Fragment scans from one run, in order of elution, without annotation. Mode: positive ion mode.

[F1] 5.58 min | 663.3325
{"MZ": [139.078, 186.105, 189.118, 237.163, 249.089, 249.110, 285.141, 293.089, 299.168, 338.112, 347.186, 411.432, 438.215, 475.228, 483.318, 523.265, 531.180, 543.190, 627.406, 635.363, 661.391, 663.331], "ab": [193, 169, 159, 174, 203, 145, 155, 150, 155, 145, 198, 145, 188, 271, 208, 150, 159, 155, 169, 150, 174, 1000]}

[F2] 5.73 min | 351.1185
{"MZ": [103.038, 143.016, 151.116, 167.040, 183.121, 192.130, 195.037, 209.122, 219.131, 235.133, 237.108, 246.075, 265.092, 309.151, 327.111, 327.147, 333.303, 335.178, 336.214, 345.154, 349.202, 349.239], "ab": [581, 581, 774, 871, 903, 645, 742, 548, 839, 936, 742, 678, 1000, 936, 645, 774, 742, 968, 548, 807, 839, 871]}

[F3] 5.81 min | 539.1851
{"MZ": [125.095, 175.083, 221.152, 227.129, 241.170, 245.145, 247.201, 248.164, 263.150, 284.225, 309.182, 337.201, 348.231, 382.236, 462.310, 486.323, 487.224, 519.339, 521.348, 536.307, 537.304, 539.190], "ab": [219, 142, 137, 185, 133, 155, 137, 142, 142, 150, 129, 142, 172, 137, 137, 129, 142, 189, 137, 167, 249, 1000]}

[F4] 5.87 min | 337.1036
{"MZ": [85.025, 99.046, 151.113, 179.140, 199.042, 211.090, 221.160, 222.136, 242.263, 243.178, 253.163, 261.096, 279.191, 289.222, 298.167, 301.211, 303.233, 321.270, 327.175, 335.094, 335.221, 337.103], "ab": [131, 101, 72, 97, 84, 93, 76, 114, 55, 97, 89, 89, 156, 93, 110, 80, 110, 63, 135, 127, 101, 1000]}

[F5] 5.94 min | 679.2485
{"MZ": [89.061, 125.092, 135.075, 213.161, 229.145, 249.144, 251.134, 259.208, 269.210, 291.075, 335.206, 336.222, 337.107, 338.107, 365.139, 366.143, 455.234, 519.330, 529.275, 627.364, 676.288, 677.347], "ab": [84, 90, 79, 82, 169, 109, 82, 90, 87, 90, 128, 139, 736, 316, 1000, 142, 87, 84, 101, 82, 128, 120]}

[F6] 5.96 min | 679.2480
{"MZ": [135.119, 156.101, 163.115, 195.120, 263.166, 301.021, 333.199, 335.190, 337.054, 337.105, 338.106, 339.110, 347.221, 361.185, 365.135, 365.208, 366.128, 400.112, 461.248, 641.430, 660.439, 676.429], "ab": [137, 132, 154, 154, 132, 145, 154, 192, 162, 1000, 239, 154, 137, 141, 833, 145, 201, 132, 145, 171, 141, 145]}

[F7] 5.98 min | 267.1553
{"MZ": [95.083, 121.097, 155.110, 163.148, 164.144, 167.101, 171.087, 173.143, 197.117, 205.089, 205.191, 233.108, 249.221, 251.199, 267.156], "ab": [227, 188, 227, 219, 117, 203, 141, 227, 94, 188, 219, 195, 195, 188, 1000]}

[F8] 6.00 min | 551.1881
{"MZ": [105.035, 109.102, 149.062, 150.064, 183.140, 193.089, 203.106, 231.112, 242.285, 259.131, 267.161, 338.109, 341.103, 359.111, 401.273, 420.237, 517.311, 517.352, 519.370, 521.846, 533.295, 537.959], "ab": [427, 255, 900, 327, 309, 1000, 245, 255, 264, 309, 273, 245, 500, 282, 273, 264, 255, 309, 291, 336, 255, 255]}

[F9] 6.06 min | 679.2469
{"MZ": [99.045, 108.056, 147.115, 179.103, 184.067, 247.244, 250.991, 257.184, 273.095, 278.127, 328.051, 333.202, 337.102, 338.111, 339.145, 365.136, 366.039, 366.145, 415.238, 417.265, 508.739, 609.326], "ab": [102, 125, 105, 115, 115, 112, 105, 115, 112, 137, 105, 115, 684, 220, 109, 1000, 112, 214, 121, 141, 121, 105]}

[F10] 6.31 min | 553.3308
{"MZ": [109.098, 133.085, 175.091, 219.134, 346.102, 357.215, 366.234, 387.240, 391.311, 409.237, 439.202, 473.337, 474.278, 503.321, 527.018, 533.356, 534.294, 536.991, 538.009, 550.359, 551.337, 553.333], "ab": [195, 474, 203, 241, 218, 211, 323, 271, 226, 286, 241, 218, 278, 203, 271, 263, 203, 211, 256, 241, 489, 1000]}

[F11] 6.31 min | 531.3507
{"MZ": [107.090, 112.101, 125.099, 191.176, 203.138, 237.142, 278.187, 291.211, 311.090, 320.928, 369.230, 372.203, 387.245, 388.238, 419.214, 485.336, 507.476, 510.198, 513.279, 513.348, 529.315, 529.819], "ab": [328, 271, 262, 229, 238, 262, 254, 271, 262, 271, 590, 238, 271, 385, 238, 287, 377, 246, 262, 787, 1000, 312]}

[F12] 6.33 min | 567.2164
{"MZ": [90.090, 155.112, 221.138, 223.131, 234.994, 243.153, 250.931, 252.125, 304.201, 321.216, 324.160, 329.098, 337.102, 339.145, 347.105, 366.149, 445.177, 447.263, 562.373, 564.325, 565.348, 567.219], "ab": [136, 146, 189, 136, 146, 136, 136, 131, 126, 151, 146, 155, 141, 175, 408, 136, 281, 121, 126, 121, 131, 1000]}

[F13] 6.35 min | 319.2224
{"MZ": [209.101, 225.760, 255.122, 265.143, 265.250, 267.259, 284.960, 302.152, 319.219], "ab": [228, 101, 146, 190, 177, 184, 82, 177, 1000]}

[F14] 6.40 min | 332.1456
{"MZ": [95.015, 105.031, 131.071, 148.998, 149.062, 150.064, 156.968, 184.097, 220.040, 277.224, 295.183, 296.073, 296.231, 310.005, 313.049], "ab": [307, 430, 246, 211, 1000, 254, 228, 246, 193, 175, 193, 219, 175, 237, 211]}

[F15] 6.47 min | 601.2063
{"MZ": [164.080, 177.112, 189.111, 190.098, 198.189, 203.183, 208.120, 225.126, 233.076, 289.185, 309.210, 335.068, 356.105, 381.088, 381.243, 407.053, 421.123, 437.125, 550.339, 585.333, 599.357, 601.206], "ab": [128, 138, 144, 164, 154, 164, 149, 174, 164, 164, 133, 154, 174, 261, 164, 138, 154, 251, 169, 133, 200, 1000]}

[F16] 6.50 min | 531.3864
{"MZ": [111.041, 111.085, 111.119, 149.132, 169.124, 201.169, 217.136, 217.210, 246.219, 248.031, 272.210, 276.128, 283.174, 300.213, 315.304, 321.209, 329.109, 457.287, 497.350, 521.240, 529.344, 531.388], "ab": [216, 182, 196, 189, 176, 277, 203, 257, 182, 203, 209, 230, 176, 176, 189, 196, 189, 223, 243, 189, 284, 1000]}

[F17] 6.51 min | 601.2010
{"MZ": [95.048, 119.089, 129.047, 167.058, 205.104, 227.133, 229.106, 233.079, 246.160, 275.166, 284.178, 349.266, 358.161, 381.089, 414.225, 434.262, 442.308, 442.362, 471.294, 537.420, 599.348, 601.205], "ab": [118, 131, 114, 171, 122, 127, 147, 302, 110, 143, 131, 155, 110, 441, 143, 110, 139, 131, 143, 131, 237, 1000]}

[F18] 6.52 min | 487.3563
{"MZ": [89.057, 99.080, 99.114, 113.120, 124.078, 126.065, 153.098, 178.129, 210.116, 233.099, 233.191, 247.104, 269.197, 277.129, 306.237, 316.767, 323.731, 331.187, 332.105, 360.172, 485.292, 487.359], "ab": [167, 112, 98, 94, 138, 98, 94, 98, 105, 109, 105, 105, 138, 94, 109, 105, 109, 98, 123, 105, 127, 1000]}

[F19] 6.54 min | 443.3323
{"MZ": [90.061, 121.101, 169.132, 173.099, 233.072, 265.261, 283.266, 296.166, 299.258, 389.311, 406.684, 407.231, 407.329, 420.184, 425.298, 425.325, 427.128, 428.240, 431.324, 432.230, 441.316, 443.335], "ab": [171, 153, 153, 140, 140, 135, 140, 104, 126, 153, 158, 117, 104, 113, 257, 113, 108, 131, 153, 212, 194, 1000]}

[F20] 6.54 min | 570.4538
{"MZ": [117.092, 125.097, 133.087, 133.108, 149.064, 150.096, 156.144, 183.228, 215.219, 222.974, 233.077, 245.123, 301.270, 327.288, 371.208, 383.210, 419.282, 553.430, 554.280, 567.367, 568.442, 570.455], "ab": [206, 198, 305, 214, 214, 244, 198, 275, 206, 298, 252, 260, 252, 229, 221, 214, 198, 389, 229, 206, 397, 1000]}

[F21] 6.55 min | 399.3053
{"MZ": [99.086, 123.115, 133.080, 188.099, 203.146, 234.037, 237.222, 258.048, 276.284, 286.112, 296.938, 315.287, 333.245, 337.113, 343.207, 370.204, 375.209, 381.278, 397.007, 397.286, 399.308], "ab": [159, 132, 139, 232, 159, 152, 166, 93, 119, 139, 146, 192, 152, 245, 139, 152, 86, 99, 119, 139, 1000]}

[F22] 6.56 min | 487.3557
{"MZ": [121.101, 133.082, 179.172, 188.101, 217.080, 219.107, 219.183, 223.146, 263.175, 321.166, 325.032, 377.205, 387.187, 440.356, 453.333, 459.222, 467.267, 467.767, 471.215, 484.246, 485.345, 487.357], "ab": [86, 168, 72, 118, 79, 76, 109, 102, 102, 95, 79, 76, 72, 79, 89, 82, 72, 86, 76, 95, 82, 1000]}

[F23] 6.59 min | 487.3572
{"MZ": [89.064, 97.066, 97.103, 118.087, 133.087, 137.086, 153.073, 161.107, 171.108, 212.208, 222.133, 262.126, 293.290, 356.214, 385.199, 447.237, 457.315, 467.324, 467.361, 481.267, 485.291, 487.359], "ab": [69, 42, 46, 42, 44, 57, 49, 56, 51, 52, 42, 44, 44, 46, 49, 42, 61, 47, 61, 46, 54, 1000]}

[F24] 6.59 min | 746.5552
{"MZ": [89.055, 111.116, 133.082, 170.091, 177.113, 221.137, 237.160, 307.171, 323.199, 333.208, 354.221, 411.182, 430.769, 434.277, 447.241, 453.293, 483.355, 559.269, 729.535, 743.473, 744.391, 746.560], "ab": [76, 94, 100, 79, 81, 110, 79, 84, 76, 79, 94, 81, 92, 105, 81, 94, 126, 76, 79, 89, 97, 1000]}

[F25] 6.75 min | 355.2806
{"MZ": [107.083, 151.017, 174.985, 220.749, 279.254, 281.094, 296.193, 299.261, 318.012, 321.212, 330.824, 331.313, 331.342, 334.248, 336.166, 341.220, 349.313, 352.248, 353.183, 355.279], "ab": [53, 77, 104, 27, 51, 59, 77, 51, 16, 88, 35, 45, 29, 64, 51, 72, 32, 35, 43, 1000]}

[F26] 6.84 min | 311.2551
{"MZ": [105.034, 137.135, 169.953, 173.007, 186.007, 209.049, 211.000, 266.998, 268.308, 273.256, 276.220, 294.133, 311.254], "ab": [253, 133, 108, 145, 145, 114, 151, 66, 78, 114, 126, 126, 1000]}

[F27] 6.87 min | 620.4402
{"MZ": [97.066, 111.051, 147.081, 163.110, 169.095, 175.148, 179.002, 230.924, 281.187, 297.174, 307.147, 309.164, 333.193, 337.116, 437.224, 449.008, 552.405, 557.383, 567.371, 586.292, 617.354, 620.439], "ab": [142, 129, 129, 111, 151, 138, 138, 116, 147, 147, 178, 151, 102, 107, 156, 142, 116, 156, 116, 107, 182, 1000]}

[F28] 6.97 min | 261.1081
{"MZ": [199.135, 225.152], "ab": [666, 1000]}

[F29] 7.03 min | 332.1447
{"MZ": [149.060, 149.083, 151.095, 161.134, 202.819, 233.241, 313.186, 315.124, 316.139, 317.238, 329.383, 330.342], "ab": [1000, 156, 229, 197, 49, 139, 197, 188, 139, 205, 139, 148]}

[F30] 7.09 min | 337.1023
{"MZ": [95.089, 98.967, 184.124, 191.186, 199.098, 210.156, 219.015, 221.225, 278.093, 279.250, 293.289, 307.059, 319.272, 322.709, 334.324, 335.206, 337.104], "ab": [93, 99, 58, 106, 35, 103, 67, 83, 64, 51, 45, 67, 48, 45, 32, 67, 1000]}

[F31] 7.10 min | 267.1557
{"MZ": [99.088, 183.999, 186.958, 221.074, 227.787, 233.083, 239.194, 245.051, 249.089, 251.234, 267.159], "ab": [333, 204, 111, 176, 185, 148, 56, 324, 250, 176, 1000]}

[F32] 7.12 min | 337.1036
{"MZ": [152.044, 174.943, 218.109, 267.151, 274.885, 274.961, 317.146, 319.252, 330.129, 335.191, 337.103], "ab": [148, 82, 160, 111, 123, 94, 49, 78, 33, 94, 1000]}

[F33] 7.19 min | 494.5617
{"MZ": [111.114, 175.148, 233.083, 236.228, 247.172, 269.215, 279.167, 289.232, 311.170, 326.207, 370.797, 375.227, 413.318, 419.220, 436.200, 447.275, 455.198, 477.304, 480.184, 481.389, 487.271, 494.566], "ab": [112, 156, 112, 134, 129, 190, 151, 140, 145, 123, 106, 168, 162, 162, 112, 117, 112, 123, 151, 184, 145, 1000]}

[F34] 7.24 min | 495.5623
{"MZ": [149.131, 158.985, 215.116, 283.174, 307.153, 310.190, 312.189, 319.049, 378.304, 383.715, 397.221, 423.361, 431.285, 433.310, 439.363, 454.875, 470.735, 477.043, 492.291, 493.284, 493.330, 495.566], "ab": [134, 174, 157, 198, 134, 134, 157, 151, 145, 122, 105, 105, 128, 128, 140, 128, 105, 180, 110, 105, 116, 1000]}

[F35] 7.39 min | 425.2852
{"MZ": [115.115, 117.103, 129.054, 143.102, 191.182, 231.136, 237.032, 275.173, 276.181, 281.176, 291.272, 301.125, 333.234, 337.281, 346.268, 402.774, 405.340, 409.311, 423.259, 423.321, 423.751, 425.288], "ab": [77, 71, 82, 68, 52, 52, 48, 55, 50, 66, 66, 57, 55, 41, 41, 52, 48, 50, 52, 48, 59, 1000]}

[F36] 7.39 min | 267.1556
{"MZ": [165.971, 175.901, 249.146, 267.158], "ab": [184, 272, 184, 1000]}

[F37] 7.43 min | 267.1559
{"MZ": [117.085, 125.130, 160.809, 164.099, 201.871, 249.131, 249.263, 267.154], "ab": [198, 160, 198, 92, 92, 122, 221, 1000]}

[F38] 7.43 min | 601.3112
{"MZ": [227.124, 234.171, 241.143, 243.120, 259.039, 260.039, 289.141, 299.097, 299.183, 315.097, 317.178, 357.072, 389.268, 413.338, 443.200, 499.243, 501.249, 501.294, 527.228, 545.249, 547.247, 601.309], "ab": [130, 90, 83, 83, 223, 83, 96, 120, 90, 339, 113, 116, 96, 96, 83, 136, 90, 96, 120, 103, 103, 1000]}

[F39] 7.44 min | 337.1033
{"MZ": [194.123, 210.087, 237.176, 260.215, 292.943, 310.237, 319.292, 335.196, 335.346, 337.105], "ab": [129, 83, 91, 149, 75, 66, 83, 112, 87, 1000]}

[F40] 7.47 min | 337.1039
{"MZ": [165.093, 259.150, 267.142, 272.007, 319.289, 335.142, 335.178, 335.280, 337.106], "ab": [112, 84, 124, 100, 80, 120, 96, 120, 1000]}

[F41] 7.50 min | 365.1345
{"MZ": [78.932, 173.149, 208.112, 245.120, 249.137, 262.953, 263.163, 264.107, 296.135, 307.193, 309.255, 317.970, 363.175, 363.232, 365.137], "ab": [48, 314, 129, 177, 210, 177, 137, 169, 169, 145, 234, 153, 266, 153, 1000]}

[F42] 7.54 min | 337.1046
{"MZ": [97.096, 137.829, 226.923, 237.195, 321.292, 335.157, 335.185, 335.222, 335.263, 337.106], "ab": [107, 20, 67, 70, 57, 53, 103, 67, 83, 1000]}

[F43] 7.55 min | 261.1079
{"MZ": [214.748], "ab": [1000]}

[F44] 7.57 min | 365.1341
{"MZ": [119.927, 170.975, 209.123, 319.041, 348.783, 349.193, 356.991, 363.177, 363.208, 365.132], "ab": [52, 209, 244, 156, 139, 183, 191, 191, 139, 1000]}

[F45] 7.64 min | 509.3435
{"MZ": [111.074, 119.962, 123.117, 133.082, 167.073, 177.115, 179.108, 211.964, 219.110, 227.096, 238.905, 245.154, 256.259, 321.226, 337.116, 365.227, 411.198, 462.960, 469.267, 493.409, 507.331, 509.345], "ab": [185, 227, 193, 202, 177, 227, 210, 219, 210, 235, 210, 227, 302, 185, 277, 235, 210, 277, 311, 328, 202, 1000]}

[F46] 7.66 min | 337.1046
{"MZ": [127.151, 225.152, 265.045, 300.737, 316.797, 317.195, 335.214, 337.103], "ab": [73, 96, 77, 54, 46, 112, 104, 1000]}

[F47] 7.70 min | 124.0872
{"MZ": [89.937, 124.086], "ab": [183, 1000]}

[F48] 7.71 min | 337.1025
{"MZ": [101.060, 163.143, 175.967, 184.882, 197.209, 268.990, 279.111, 319.188, 319.287, 321.320, 335.177, 335.221, 335.294, 337.105], "ab": [70, 52, 76, 49, 94, 79, 67, 70, 64, 55, 119, 70, 64, 1000]}

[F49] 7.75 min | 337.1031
{"MZ": [167.143, 227.090, 277.174, 281.137, 291.209, 318.967, 335.186, 337.104], "ab": [62, 106, 90, 56, 78, 59, 53, 1000]}

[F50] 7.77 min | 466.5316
{"MZ": [259.158, 265.130, 267.147, 271.839, 273.081, 285.094, 312.115, 339.291, 349.331, 369.138, 392.322, 409.342, 451.209, 451.352, 466.533], "ab": [142, 126, 111, 168, 32, 132, 74, 142, 111, 189, 100, 242, 95, 74, 1000]}

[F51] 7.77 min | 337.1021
{"MZ": [87.053, 101.060, 173.083, 174.972, 180.045, 186.134, 195.019, 317.912, 335.140, 335.213, 337.103], "ab": [101, 68, 66, 82, 74, 85, 38, 47, 55, 82, 1000]}

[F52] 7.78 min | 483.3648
{"MZ": [97.096, 98.095, 117.090, 123.124, 125.095, 125.114, 135.086, 153.090, 171.103, 172.107, 189.112, 227.136, 247.245, 265.147, 296.228, 351.308, 428.409, 467.286, 468.376, 481.360, 481.575, 483.369], "ab": [189, 210, 203, 175, 217, 245, 175, 252, 217, 217, 182, 168, 196, 175, 168, 168, 175, 182, 245, 175, 161, 1000]}

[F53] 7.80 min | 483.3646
{"MZ": [97.102, 113.135, 117.090, 138.126, 143.111, 171.103, 189.088, 189.113, 207.102, 218.153, 227.121, 232.792, 239.239, 327.191, 424.966, 440.245, 451.375, 463.244, 468.363, 480.539, 481.352, 483.367], "ab": [541, 279, 207, 198, 270, 261, 306, 585, 333, 198, 216, 198, 252, 216, 297, 198, 180, 261, 189, 252, 234, 1000]}

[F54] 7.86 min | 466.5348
{"MZ": [113.061, 114.056, 165.128, 175.149, 189.160, 214.253, 216.143, 247.167, 321.348, 341.243, 367.350, 399.129, 400.941, 421.348, 427.259, 431.406, 449.401, 464.372, 464.749, 466.535], "ab": [170, 170, 182, 121, 146, 151, 146, 176, 36, 115, 127, 127, 97, 97, 146, 133, 121, 127, 73, 1000]}

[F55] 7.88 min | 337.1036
{"MZ": [89.060, 133.984, 147.076, 200.010, 220.113, 276.075, 335.182, 335.254, 337.108], "ab": [89, 89, 59, 33, 52, 72, 95, 72, 1000]}

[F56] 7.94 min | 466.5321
{"MZ": [107.963, 195.095, 240.184, 242.272, 261.115, 284.806, 419.192, 448.861, 450.338, 451.336, 462.969, 464.345, 466.538], "ab": [36, 120, 102, 120, 133, 157, 108, 114, 102, 145, 78, 90, 1000]}

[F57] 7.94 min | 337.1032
{"MZ": [139.151, 172.081, 237.126, 267.158, 271.212, 292.070, 335.183, 335.218, 337.105], "ab": [133, 84, 87, 80, 95, 49, 156, 68, 1000]}

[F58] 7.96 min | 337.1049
{"MZ": [117.961, 179.103, 274.264, 295.850, 320.196, 321.312, 335.204, 337.106], "ab": [75, 104, 75, 104, 75, 83, 83, 1000]}

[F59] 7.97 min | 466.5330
{"MZ": [187.150, 189.163, 203.182, 209.159, 227.126, 249.162, 261.228, 301.062, 312.278, 315.237, 318.111, 330.958, 366.145, 372.271, 413.344, 421.356, 433.141, 444.966, 466.535], "ab": [177, 122, 122, 72, 140, 68, 63, 72, 127, 140, 72, 77, 109, 59, 63, 77, 72, 104, 1000]}

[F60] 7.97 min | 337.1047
{"MZ": [99.076, 100.938, 190.903, 235.880, 268.859, 321.138, 335.145, 335.194, 337.105], "ab": [70, 70, 93, 83, 93, 93, 66, 66, 1000]}

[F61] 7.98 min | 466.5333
{"MZ": [165.156, 175.151, 177.163, 189.163, 207.173, 249.162, 268.162, 295.799, 349.232, 390.094, 419.327, 421.765, 449.321, 450.386, 463.278, 464.973, 466.538], "ab": [66, 47, 82, 131, 44, 58, 52, 52, 52, 44, 90, 49, 49, 41, 60, 30, 1000]}

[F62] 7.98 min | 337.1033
{"MZ": [89.061, 162.912, 202.216, 293.209, 319.285, 335.215, 335.342, 337.106], "ab": [69, 91, 91, 56, 110, 81, 81, 1000]}

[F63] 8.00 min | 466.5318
{"MZ": [95.085, 179.148, 193.087, 201.163, 215.180, 233.083, 238.108, 242.275, 249.183, 267.151, 270.314, 302.816, 311.075, 337.120, 408.158, 437.853, 452.360, 464.358, 464.499, 466.531], "ab": [66, 84, 87, 69, 63, 60, 57, 48, 36, 33, 69, 63, 63, 78, 63, 48, 36, 60, 66, 1000]}

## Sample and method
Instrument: maXis
Study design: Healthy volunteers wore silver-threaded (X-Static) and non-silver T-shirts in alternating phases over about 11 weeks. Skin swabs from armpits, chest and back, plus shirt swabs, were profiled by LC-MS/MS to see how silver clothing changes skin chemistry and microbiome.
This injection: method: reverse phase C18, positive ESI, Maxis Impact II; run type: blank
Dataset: Lululemon clothes study
